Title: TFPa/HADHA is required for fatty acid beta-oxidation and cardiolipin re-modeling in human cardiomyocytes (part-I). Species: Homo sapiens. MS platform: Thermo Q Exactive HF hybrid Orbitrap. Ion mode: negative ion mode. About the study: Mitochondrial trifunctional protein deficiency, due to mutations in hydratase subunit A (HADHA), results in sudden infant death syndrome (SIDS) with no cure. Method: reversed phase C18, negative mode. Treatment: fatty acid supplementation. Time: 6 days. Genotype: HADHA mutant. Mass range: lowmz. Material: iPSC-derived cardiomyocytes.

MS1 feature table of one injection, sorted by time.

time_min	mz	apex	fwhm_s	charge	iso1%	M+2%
9.46	212.9266	2.1e5	5	-	-	-
9.46	211.2287	2.0e5	4	-	-	-
9.47	212.9238	1.3e5	4	-	-	-
9.48	212.0557	3.1e5	4	-	-	-
9.48	215.8997	1.4e5	6	-	-	-
9.48	389.2913	1.3e5	4	-	-	-
9.49	619.4626	1.5e5	7	1	57	-
9.49	805.6251	1.4e5	16	1	61	-
9.49	158.9381	1.3e5	6	-	-	-
9.49	339.2330	1.2e5	6	-	-	-
9.49	239.0954	1.2e5	6	-	-	-
9.50	493.3604	1.2e5	4	-	-	-
9.51	212.1338	6.1e5	7	-	-	-
9.51	334.1071	1.3e5	2	-	-	-
9.53	141.0522	2.5e5	19	-	-	-
9.54	134.0348	2.5e5	44	-	-	-
9.54	102.9307	2.3e5	37	-	-	-
9.54	239.0594	2.3e5	2	-	-	-
9.54	705.5539	1.6e5	7	-	-	-
9.54	165.0400	1.3e5	3	-	-	-
9.54	313.0785	1.3e5	3	-	-	-
9.54	277.0283	1.3e5	6	-	-	-
9.54	269.2125	1.1e5	2	-	-	-
9.57	116.9273	6.9e5	2	-	-	-
9.58	212.9269	1.6e5	5	-	-	-
9.59	214.0798	5.4e5	20	-	-	-
9.60	891.6799	1.3e5	4	-	-	-
9.62	212.1340	6.5e5	4	1	12	-
9.62	212.0209	6.1e5	4	-	-	-
9.63	212.0934	2.2e5	10	-	-	-
9.63	128.0342	1.1e5	8	-	-	-
9.64	212.9265	2.2e5	4	-	-	-
9.64	211.2272	2.1e5	5	-	-	-
9.65	291.0439	1.3e5	8	-	-	-
9.67	212.1336	6.7e5	5	-	-	-
9.67	143.0200	1.5e5	6	-	-	-
9.68	212.0558	2.2e5	6	-	-	-
9.68	129.9746	2.0e5	38	-	-	-
9.68	192.9578	1.4e5	8	-	-	-
9.69	395.2657	2.0e5	6	-	-	-
9.69	394.2886	1.9e5	2	-	-	-
9.69	172.9934	1.6e5	24	-	-	-
9.69	482.3335	1.3e5	3	-	-	-
9.69	451.3105	1.2e5	2	-	-	-
9.69	144.0193	1.1e5	3	-	-	-
9.70	160.9729	3.0e5	92	-	-	-
9.72	208.3516	1.6e5	9	-	-	-
9.73	159.9746	9.1e5	29	-	-	-
9.73	344.9792	2.2e5	15	-	-	-
9.73	316.9844	1.3e5	8	-	-	-
9.75	329.1913	1.6e5	7	-	-	-
9.75	203.0228	1.6e5	22	-	-	-
9.75	212.0164	7.3e5	5	-	-	-
9.75	245.0678	1.5e5	3	-	-	-
9.77	212.1301	7.8e5	14	1	10	-
9.78	116.9273	7.4e5	11	-	-	-
9.78	215.8981	1.4e5	9	-	-	-
9.78	363.2575	1.4e5	6	-	-	-
9.80	143.9904	2.8e5	52	-	-	-
9.80	239.0594	1.3e5	3	-	-	-
9.80	123.0552	1.1e5	7	-	-	-
9.81	212.0206	5.6e5	4	-	-	-
9.82	114.9350	2.5e5	24	-	-	-
9.82	136.0505	1.2e5	6	-	-	-
9.83	212.1336	5.6e5	2	-	-	-
9.83	877.6643	1.3e5	3	-	-	-
9.85	358.9950	1.8e5	14	-	-	-
9.86	239.0953	1.3e5	4	-	-	-
9.86	212.1340	6.1e5	2	-	-	-
9.86	102.9556	1.8e5	34	-	-	-
9.87	330.9639	1.1e5	2	-	-	-
9.88	140.9852	1.3e5	4	-	-	-
9.89	403.3066	1.6e5	4	-	-	-
9.89	141.0522	2.8e5	7	-	-	-
9.90	145.0507	1.4e5	3	-	-	-
9.91	171.0665	1.3e5	12	-	-	-
9.92	214.0801	6.3e5	17	-	-	-
9.92	102.9556	1.6e5	4	-	-	-
9.93	215.8962	1.3e5	12	-	-	-
9.94	291.0075	2.9e5	56	-	-	-
9.94	212.9264	1.8e5	10	-	-	-
9.94	211.2285	1.6e5	9	-	-	-
9.94	215.9001	1.2e5	8	-	-	-
9.95	110.0348	1.1e5	4	-	-	-
9.97	352.9781	1.5e5	17	-	-	-
9.97	241.1079	1.3e5	3	-	-	-
9.97	439.2836	1.2e5	3	-	-	-
9.98	277.0282	1.6e5	10	-	-	-
9.98	211.2304	1.3e5	2	-	-	-
9.98	212.9238	1.2e5	2	-	-	-
9.99	145.0507	1.5e5	5	-	-	-
9.99	208.3499	1.3e5	7	-	-	-
9.99	144.0268	1.3e5	4	-	-	-
9.99	199.1699	1.1e5	3	-	-	-
10.00	212.1286	6.5e5	6	-	-	-
10.00	273.9787	1.3e5	9	-	-	-
10.00	128.0342	1.1e5	5	-	-	-
10.00	394.2883	1.5e5	7	-	-	-
10.03	101.9325	7.6e5	24	-	-	-
10.03	109.0395	3.5e5	194	-	-	-
